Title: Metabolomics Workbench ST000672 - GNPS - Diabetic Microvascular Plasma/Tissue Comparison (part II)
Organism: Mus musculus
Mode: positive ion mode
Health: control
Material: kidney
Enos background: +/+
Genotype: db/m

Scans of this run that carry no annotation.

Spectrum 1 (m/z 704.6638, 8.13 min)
# mz;RelativeIntensity
59.0634;12
125.0012;2
184.0726;55
185.0767;7
585.5807;1
628.5978;3
686.5529;5
702.3860;1
704.6567;100

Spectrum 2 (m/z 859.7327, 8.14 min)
# mz;RelativeIntensity
184.0730;20
801.6788;100
859.7266;25

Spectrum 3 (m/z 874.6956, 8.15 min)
# mz;RelativeIntensity
184.0726;16
689.6350;7
816.6407;100

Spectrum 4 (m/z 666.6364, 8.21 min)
# mz;RelativeIntensity
264.2686;4
282.2785;6
289.2525;1
290.2559;2
300.2884;4
318.3004;2
341.3032;4
342.3073;8
343.3094;5
363.2874;3
364.2912;6
365.2947;5
408.3789;1
630.6145;7
631.5545;14
648.6237;49
649.5607;10
666.6331;100

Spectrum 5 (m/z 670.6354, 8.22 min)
# mz;RelativeIntensity
264.2694;5
282.2781;14
300.2916;6
385.2758;29
412.3727;3
604.5935;4
606.6027;4
616.6022;4
634.6119;18
652.6161;100

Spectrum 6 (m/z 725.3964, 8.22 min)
# mz;RelativeIntensity
59.0676;2
184.0726;2
333.3488;2
335.1214;1
339.9977;2
351.3640;3
361.2611;1
362.2752;4
364.2518;3
385.2702;2
413.2614;3
542.4728;6
542.4937;7
642.4123;2
666.4648;3
666.4978;7
684.4391;2
725.3917;100

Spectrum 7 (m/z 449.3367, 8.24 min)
# mz;RelativeIntensity
59.0646;70
222.0226;5
419.3341;15
420.3007;2
420.3152;4
420.3340;5
428.8337;13
449.3340;100

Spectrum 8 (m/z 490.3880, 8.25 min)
# mz;RelativeIntensity
55.0596;3
83.0896;20
100.1131;68
149.0208;2
149.0281;5
430.3194;11
490.3881;100

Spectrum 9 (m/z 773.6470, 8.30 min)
# mz;RelativeIntensity
184.0730;6
264.2656;5
392.3829;2
614.6209;23
632.6262;88
712.5927;5
755.6357;11
773.6407;100

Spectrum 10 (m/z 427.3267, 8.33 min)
# mz;RelativeIntensity
79.0549;2
104.1195;1
118.9245;5
162.9466;21
222.0210;8
240.0278;1
264.2672;21
265.2570;7
418.3227;37
427.3260;100

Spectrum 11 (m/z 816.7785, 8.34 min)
# mz;RelativeIntensity
86.0983;3
125.0005;11
166.0636;2
184.0733;100
184.8569;5
184.9628;6
185.0754;37
739.6140;2
798.6877;30
814.0931;14

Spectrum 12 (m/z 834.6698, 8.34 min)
# mz;RelativeIntensity
184.0726;12
185.0763;1
361.2740;2
392.3845;1
474.3650;1
518.8600;1
614.6188;3
632.6309;4
633.6429;1
693.6104;2
776.6512;1
794.5742;1
798.6731;1
805.1356;3
805.6300;2
816.7071;1
834.6711;100

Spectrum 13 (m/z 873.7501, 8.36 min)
# mz;RelativeIntensity
184.0733;18
815.6950;100
873.7452;14

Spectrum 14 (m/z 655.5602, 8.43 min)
# mz;RelativeIntensity
227.1770;3
264.2680;4
265.2698;3
282.2801;6
283.2805;5
293.2224;7
300.2896;5
301.2900;3
311.2368;17
318.3004;3
355.3809;4
385.2754;6
619.6219;12
636.6219;3
637.5342;4
637.5598;6
637.6285;96
655.5627;100

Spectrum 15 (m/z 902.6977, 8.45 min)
# mz;RelativeIntensity
184.0729;16
761.6365;2
815.6948;59
844.6674;2
902.6926;100

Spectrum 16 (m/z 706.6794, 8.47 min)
# mz;RelativeIntensity
59.0633;10
184.0718;6
385.2723;1
604.4058;1
630.6157;5
648.6312;1
649.5182;1
704.4258;1
706.6778;100

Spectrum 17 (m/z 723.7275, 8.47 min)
# mz;RelativeIntensity
102.1290;26
184.0728;68
264.2668;20
341.3050;26
604.6014;62
606.6262;21
622.5978;27
627.5310;83
628.5452;56
629.5323;43
658.3947;45
658.4182;18
659.4069;100
660.4171;56
663.4433;19
664.4592;37
688.4396;17
723.7216;44

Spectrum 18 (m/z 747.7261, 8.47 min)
# mz;RelativeIntensity
184.0726;29
185.0763;5
262.2511;13
264.2679;9
432.3497;2
600.6094;2
606.5508;10
612.5981;5
612.6205;3
630.6125;100
648.6221;29
747.7305;21

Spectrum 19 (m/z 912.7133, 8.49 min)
# mz;RelativeIntensity
121.1004;1
147.1183;1
149.1310;1
159.1183;1
184.0746;2
197.0791;16
203.1813;1
221.1151;2
245.2256;1
263.1219;1
271.2440;1
611.5418;1
811.5897;1
859.6539;2
861.6752;10
877.6633;2
877.6832;3
912.7050;100

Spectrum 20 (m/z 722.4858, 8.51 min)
# mz;RelativeIntensity
184.0736;32
185.0789;3
282.2779;2
341.3052;7
364.2548;2
581.5420;2
607.5583;4
625.5169;3
627.5322;72
628.5327;10
631.6201;3
651.5280;3
658.4045;73
659.4104;7
686.4355;3
705.4869;2
713.4772;4
722.4898;100

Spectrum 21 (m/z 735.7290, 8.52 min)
# mz;RelativeIntensity
88.1139;39
125.0009;1
184.0736;44
185.0771;7
262.2534;6
612.6031;3
630.6152;30
648.6249;11
735.7315;100

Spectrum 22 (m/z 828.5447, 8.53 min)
# mz;RelativeIntensity
184.0730;48
185.0767;5
197.0797;6
198.0887;8
264.2687;3
265.2746;3
514.3540;3
645.4836;18
647.6528;3
648.6550;9
687.6250;59
768.5721;13
769.4715;23
793.6076;4
809.6964;3
810.7039;32
811.6129;7
828.5472;100

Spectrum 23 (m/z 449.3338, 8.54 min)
# mz;RelativeIntensity
59.0640;56
146.9684;3
206.0422;2
286.3081;1
365.2306;2
366.1969;3
405.0397;3
410.3089;2
410.3289;10
410.8336;3
419.3389;30
419.3691;2
419.8373;3
420.3242;2
428.8219;2
428.8423;4
449.3342;100

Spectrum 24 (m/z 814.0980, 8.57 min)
# mz;RelativeIntensity
125.0003;3
184.0731;100
755.4899;4
795.6734;3

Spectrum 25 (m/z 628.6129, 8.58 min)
# mz;RelativeIntensity
262.2559;3
313.2743;28
327.2886;11
341.3035;10
355.3200;30
369.3339;3
383.3078;3
383.3496;2
411.3304;2
411.3513;5
467.4056;5
593.5475;100
611.5665;4
628.6120;3

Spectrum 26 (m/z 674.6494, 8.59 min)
# mz;RelativeIntensity
250.2515;4
262.2522;32
264.2707;5
280.2610;5
387.2872;3
638.6227;14
639.5680;6
656.6285;100
657.5728;15

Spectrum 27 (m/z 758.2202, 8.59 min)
# mz;RelativeIntensity
147.0645;1
184.0732;15
207.0319;2
221.0829;3
266.9934;1
281.0504;16
324.9892;1
326.9653;1
341.0140;6
355.0697;5
415.0358;5
429.0864;7
503.1058;12
563.0780;1
741.1971;1
758.2141;100

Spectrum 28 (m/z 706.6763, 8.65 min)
# mz;RelativeIntensity
59.0637;9
184.0728;11
185.0731;1
262.2517;1
405.2911;1
601.5059;1
604.3845;1
629.5359;1
630.6130;3
644.4224;1
646.4288;1
648.6373;1
649.5187;1
689.6064;2
704.4374;1
706.6760;100

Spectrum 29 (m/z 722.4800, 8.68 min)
# mz;RelativeIntensity
184.0734;52
581.5527;6
599.4991;10
618.3616;4
623.5228;8
627.5312;100
628.5326;16
633.3821;5
652.5338;6
658.4019;80
659.4006;17
660.4191;14
661.4315;4
664.4138;5
704.6093;4
705.5073;7
713.4901;6
714.5216;9

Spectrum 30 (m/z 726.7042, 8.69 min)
# mz;RelativeIntensity
59.0635;7
88.1139;5
184.0715;14
235.0974;8
385.2672;5
495.4457;4
543.5023;5
607.5536;5
635.5298;5
658.3843;5
658.4037;14
659.4117;5
666.4775;5
667.4913;4
668.6396;5
686.4417;9
708.6924;5
726.6989;100

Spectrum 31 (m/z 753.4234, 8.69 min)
# mz;RelativeIntensity
86.1037;1
88.1211;1
123.1120;2
184.0778;1
264.2648;1
339.9981;3
361.2630;1
362.2656;1
379.3797;1
379.3904;3
379.4214;2
390.2921;1
392.2959;2
393.2970;2
611.5513;1
736.4027;1
753.4227;100

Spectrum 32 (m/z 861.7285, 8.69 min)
# mz;RelativeIntensity
184.0729;18
197.0832;1
385.2662;2
386.2805;2
476.3796;2
477.3755;1
576.4417;1
720.6202;1
774.5986;1
780.5900;1
803.6358;1
803.6878;1
812.6320;1
843.6456;1
843.6984;1
861.7337;100

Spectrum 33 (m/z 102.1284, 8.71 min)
# mz;RelativeIntensity
58.0691;6
60.0483;54
60.0849;38
74.0984;4
84.0824;1
102.1299;100

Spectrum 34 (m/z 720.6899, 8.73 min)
# mz;RelativeIntensity
59.0636;8
124.9987;3
184.0730;80
291.2642;3
308.2943;3
421.3347;3
423.3492;5
482.3619;2
551.5151;7
579.5283;24
605.5525;6
644.6364;6
662.4405;2
702.6492;2
702.6713;5
711.4410;2
720.6902;100

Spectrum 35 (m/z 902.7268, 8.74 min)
# mz;RelativeIntensity
184.0721;20
575.5002;3
815.6943;37
844.6730;100
844.7308;3

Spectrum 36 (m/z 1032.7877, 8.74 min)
# mz;RelativeIntensity
308.2939;1
341.3033;3
406.2726;1
408.2866;1
577.5162;3
624.5033;2
625.5135;12
627.5301;29
653.5490;1
1015.7816;1
1032.7872;100

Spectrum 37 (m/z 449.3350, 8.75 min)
# mz;RelativeIntensity
59.0633;54
265.1534;2
350.3468;2
410.3351;2
419.3349;1
428.8144;2
449.3392;100

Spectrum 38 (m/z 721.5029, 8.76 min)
# mz;RelativeIntensity
59.0639;27
184.0732;73
185.0767;11
262.2586;8
579.5272;9
580.5387;22
606.5375;10
623.5023;14
632.3695;5
644.6440;17
645.6237;16
651.5114;13
651.5474;5
660.3904;5
662.6358;5
703.6782;11
712.4583;10
721.5063;100

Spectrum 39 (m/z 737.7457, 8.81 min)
# mz;RelativeIntensity
88.1138;28
184.0740;2
185.0760;1
186.0756;1
252.2733;1
264.2648;3
432.2833;1
614.6190;2
620.6238;2
632.6337;20
638.6360;2
650.6414;8
702.5552;2
702.5850;1
737.7480;100

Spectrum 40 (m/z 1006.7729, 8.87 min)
# mz;RelativeIntensity
276.2646;1
313.2748;1
341.2959;1
380.2557;3
400.2631;1
408.2801;2
599.5018;13
599.5355;1
627.5301;11
632.6236;2
988.7356;2
989.6324;1
989.7111;1
989.7342;1
1006.7684;100

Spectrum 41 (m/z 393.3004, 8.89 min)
# mz;RelativeIntensity
57.0696;3
113.1310;3
114.1339;4
121.0326;4
122.0324;3
123.0337;3
149.0226;94
150.0263;100
151.0279;61
167.0352;11
168.0386;10
169.0363;6
169.0445;3
251.0981;3
280.1624;4
281.1613;20
310.1737;4
332.9475;3

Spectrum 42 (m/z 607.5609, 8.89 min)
# mz;RelativeIntensity
184.0743;4
185.0817;3
495.2612;2
551.3389;5
589.6060;5
590.5741;4
607.5681;100

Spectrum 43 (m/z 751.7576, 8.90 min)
# mz;RelativeIntensity
88.1149;3
102.1291;31
264.2693;16
265.2717;12
266.2738;5
282.2804;2
283.2780;2
614.6265;4
615.6296;3
616.6226;8
632.6328;33
633.6337;27
634.6328;77
650.6453;13
651.6423;6
652.6491;26
734.6591;11
751.7571;100

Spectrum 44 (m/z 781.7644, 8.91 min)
# mz;RelativeIntensity
86.0964;3
132.0737;5
132.1390;100
184.0734;35
185.0757;4
361.2768;3
476.3283;5
598.4799;4
627.5344;8
651.5900;5
682.6570;3
722.4899;4
746.6252;14
763.6390;4
764.6309;2
773.0032;5
779.0292;2
781.7643;65

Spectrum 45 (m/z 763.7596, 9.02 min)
# mz;RelativeIntensity
88.1135;15
184.0728;100
185.0762;17
264.2698;6
628.6396;3
646.6475;35
658.6442;11
664.6542;11
676.6671;5
763.7588;64

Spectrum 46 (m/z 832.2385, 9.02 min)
# mz;RelativeIntensity
147.0678;1
184.0732;16
185.0776;2
186.0780;1
207.0318;1
221.0832;5
266.9968;2
281.0512;9
326.9658;1
341.0178;3
355.0703;23
400.9839;1
415.0321;3
429.0869;4
503.1054;4
577.1116;1
690.6562;1
832.2355;100

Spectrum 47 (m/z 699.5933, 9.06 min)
# mz;RelativeIntensity
105.0018;1
357.2707;2
357.2870;1
375.2975;2
429.2993;5
429.3280;1
447.3138;1
579.5349;1
588.3890;1
601.5087;4
604.3974;1
681.5883;3
681.6749;2
681.6976;2
682.4943;1
682.6288;1
697.3658;1
699.5934;100

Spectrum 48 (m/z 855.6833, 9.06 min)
# mz;RelativeIntensity
59.0645;2
184.0738;10
603.5285;1
624.4786;3
627.5309;7
714.6390;1
717.0936;1
768.5242;3
768.5562;4
794.6339;2
796.4523;1
796.5838;1
796.6094;5
806.5718;2
837.5502;1
846.5585;2
847.0781;1
855.6904;100

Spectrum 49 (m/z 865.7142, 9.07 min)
# mz;RelativeIntensity
184.0727;3
550.4850;1
574.4923;1
682.6411;9
734.5657;1
806.6381;18
807.5663;13
830.7242;1
848.7195;1
865.7070;100

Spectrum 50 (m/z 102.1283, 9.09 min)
# mz;RelativeIntensity
53.0070;1
58.0682;8
60.0480;47
60.0844;40
72.0837;2
74.0980;5
102.1294;100

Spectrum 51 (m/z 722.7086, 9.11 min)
# mz;RelativeIntensity
59.0632;7
184.0726;5
339.2930;2
369.3510;3
423.3381;2
425.3578;4
581.5336;1
603.5284;5
607.5752;3
623.6458;3
627.5299;2
627.5487;2
646.6385;3
658.4094;3
687.6191;5
704.7078;2
714.0015;2
722.7047;100

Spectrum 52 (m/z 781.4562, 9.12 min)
# mz;RelativeIntensity
182.0787;2
184.0719;8
185.0754;1
389.4128;2
390.3062;1
407.4115;1
407.4315;4
598.4709;2
598.5441;1
627.5227;1
627.5441;1
628.5353;1
722.4777;2
728.6124;1
746.6219;4
764.4084;2
779.0660;3
781.4488;100

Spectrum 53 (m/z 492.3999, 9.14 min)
# mz;RelativeIntensity
60.0873;3
88.1137;2
100.1154;3
102.1294;100
251.0469;3
279.1543;3
307.1086;5
363.1710;8
411.0987;3
419.2331;5
475.3018;12
492.4014;53

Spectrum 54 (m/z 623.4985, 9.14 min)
# mz;RelativeIntensity
117.0634;1
119.0833;1
184.0739;5
184.0864;1
185.0769;2
201.1637;1
203.1765;1
268.3150;1
337.2745;3
369.3450;2
605.5726;2
605.6171;4
605.6519;5
606.5856;2
621.5089;1
623.5032;100

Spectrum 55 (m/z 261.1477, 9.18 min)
# mz;RelativeIntensity
88.1209;6
98.9767;100
99.9777;15
139.9987;16
141.0038;35
141.0417;18
158.9451;3
158.9926;12
159.0349;14
159.9969;23
160.0323;3
200.0582;6
201.0300;15
201.0666;3
201.0966;3
219.0627;10
226.1936;14
244.1024;14

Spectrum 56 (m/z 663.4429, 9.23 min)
# mz;RelativeIntensity
184.0737;2
327.0640;3
383.1422;5
383.3286;1
439.1953;15
439.2382;1
464.3970;5
495.2636;27
551.2948;3
551.3287;37
562.4081;3
607.3854;42
646.5569;2
646.6036;8
663.4479;100

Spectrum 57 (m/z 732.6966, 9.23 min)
# mz;RelativeIntensity
88.1141;14
89.0651;2
184.0723;54
476.3369;2
547.3188;4
547.3391;4
591.5239;3
627.5328;1
628.5142;2
715.5158;2
715.6045;1
715.6442;4
730.1897;2
732.6931;100

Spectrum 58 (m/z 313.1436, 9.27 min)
# mz;RelativeIntensity
91.0556;79
121.0287;5
149.0242;100
205.0840;33
205.1106;3
296.1778;5
313.1454;30

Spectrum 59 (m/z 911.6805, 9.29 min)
# mz;RelativeIntensity
177.1663;7
313.2704;16
357.0736;17
551.4959;39
552.4827;11
552.5096;33
623.4977;10
624.5033;15
627.5284;8
637.4793;19
638.4825;40
810.5850;8
829.5530;18
851.5395;10
851.5806;12
876.7002;11
893.7080;9
894.7210;100

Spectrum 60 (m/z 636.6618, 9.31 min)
# mz;RelativeIntensity
184.0716;2
213.1786;1
264.2738;2
268.3004;15
286.3094;4
286.3297;1
368.3859;6
618.6492;23
619.6413;6
619.6766;1
634.6392;1
636.6549;100

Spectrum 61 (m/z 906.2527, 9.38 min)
# mz;RelativeIntensity
147.0638;1
184.0742;2
207.0318;2
221.0849;4
267.0083;1
281.0512;7
295.1028;2
326.9629;1
341.0163;7
355.0683;11
415.0377;2
429.0854;18
503.1064;2
552.6046;1
847.6730;1
847.7068;1
848.6904;3
906.2510;100

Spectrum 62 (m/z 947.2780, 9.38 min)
# mz;RelativeIntensity
59.0633;4
184.0715;31
185.0821;5
264.2655;3
520.4943;11
627.5302;4
816.6880;7
846.6888;37
846.7511;4
911.8926;4
938.0963;5
938.1567;5
947.2817;100

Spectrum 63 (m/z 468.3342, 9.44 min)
# mz;RelativeIntensity
133.1010;5
147.1159;5
154.0631;5
181.0848;7
195.1022;5
197.0805;100
198.0844;50
217.1956;6
218.1986;7
231.1025;5
232.1050;5
237.1115;8
238.1144;7
258.2292;5
283.1744;12
418.2824;7
436.2920;18
450.3060;25

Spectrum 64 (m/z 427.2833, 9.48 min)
# mz;RelativeIntensity
95.0832;2
102.1283;2
154.0625;2
161.1366;4
163.1513;7
169.0847;3
171.0665;3
175.1453;6
177.1609;4
181.0824;2
197.0783;55
235.0943;4
237.1236;4
239.1307;5
263.1232;2
271.1345;3
409.2531;2
427.2848;100

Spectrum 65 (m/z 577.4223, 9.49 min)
# mz;RelativeIntensity
135.1179;2
149.1327;2
154.0619;2
161.1312;1
163.1454;1
197.0797;39
211.0932;2
231.2090;1
237.1081;3
277.1394;1
367.3357;1
467.3208;1
495.3388;2
507.3532;1
545.3881;2
559.4131;3
575.5861;1
577.4193;100

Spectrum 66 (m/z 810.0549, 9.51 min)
# mz;RelativeIntensity
184.0750;100
185.0758;9
524.3536;5
625.5063;27
626.5078;6
626.5762;17
626.6156;4
627.5168;9
627.5486;4
750.5302;6
750.5568;17
750.5761;4
751.5298;8
751.5859;6
777.6262;8
795.5757;6
795.6385;22
807.9948;4

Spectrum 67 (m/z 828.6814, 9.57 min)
# mz;RelativeIntensity
121.1022;1
149.1330;1
163.1473;1
183.1001;1
184.0731;3
196.0747;1
197.0825;1
211.0962;27
251.1290;1
600.4997;1
613.5709;4
623.4974;2
645.4813;14
769.4762;15
795.6703;1
811.6552;4
826.0504;1
828.6801;100

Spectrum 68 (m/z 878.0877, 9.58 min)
# mz;RelativeIntensity
102.1284;10
264.2704;7
341.3044;10
342.3132;3
429.1160;10
430.1210;3
501.1374;7
501.1544;4
521.5037;5
577.5110;4
604.4857;3
627.5326;67
628.5350;39
629.5366;6
760.7372;10
859.7783;4
875.2732;3
878.0936;100

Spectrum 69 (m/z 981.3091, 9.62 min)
# mz;RelativeIntensity
221.0844;11
281.0512;26
282.0518;11
291.2326;6
341.0177;12
342.0161;6
355.0701;24
356.0691;15
415.0368;6
429.0861;30
430.0878;25
503.1068;21
504.1057;24
655.4880;6
656.4940;7
963.7233;19
964.2484;9
964.7220;100

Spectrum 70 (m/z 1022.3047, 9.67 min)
# mz;RelativeIntensity
59.0627;3
100.1136;5
184.0721;12
185.0775;1
313.2742;1
341.3195;1
559.4971;3
563.5208;1
623.4907;1
627.5215;1
629.5373;1
694.4688;1
766.6319;1
793.6003;1
962.5951;1
1013.6302;1
1013.6661;1
1022.2996;100

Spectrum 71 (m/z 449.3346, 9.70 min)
# mz;RelativeIntensity
59.0638;51
102.1267;1
449.3391;100

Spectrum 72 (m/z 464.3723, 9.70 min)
# mz;RelativeIntensity
74.0979;59
88.1110;10
147.0680;6
343.0152;26
363.2077;3
447.1249;2
464.3747;100

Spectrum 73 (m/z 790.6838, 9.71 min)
# mz;RelativeIntensity
184.0726;37
185.0753;5
493.4290;12
495.4440;6
517.4221;9
519.4401;21
523.4734;6
545.4551;8
547.4662;12
549.4815;8
575.5034;12
605.5520;21
627.5294;5
649.5150;54
703.5652;4
747.4874;9
772.7328;5
790.6839;100

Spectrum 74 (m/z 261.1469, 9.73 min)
# mz;RelativeIntensity
54.9901;4
55.9916;5
88.1123;7
98.9764;100
99.9790;29
100.9543;5
102.9673;4
139.9987;4
140.0065;16
141.0020;15
141.0402;13
141.0522;4
143.0540;9
159.0302;7
159.9991;9
160.0341;16
200.0650;8
201.0599;23
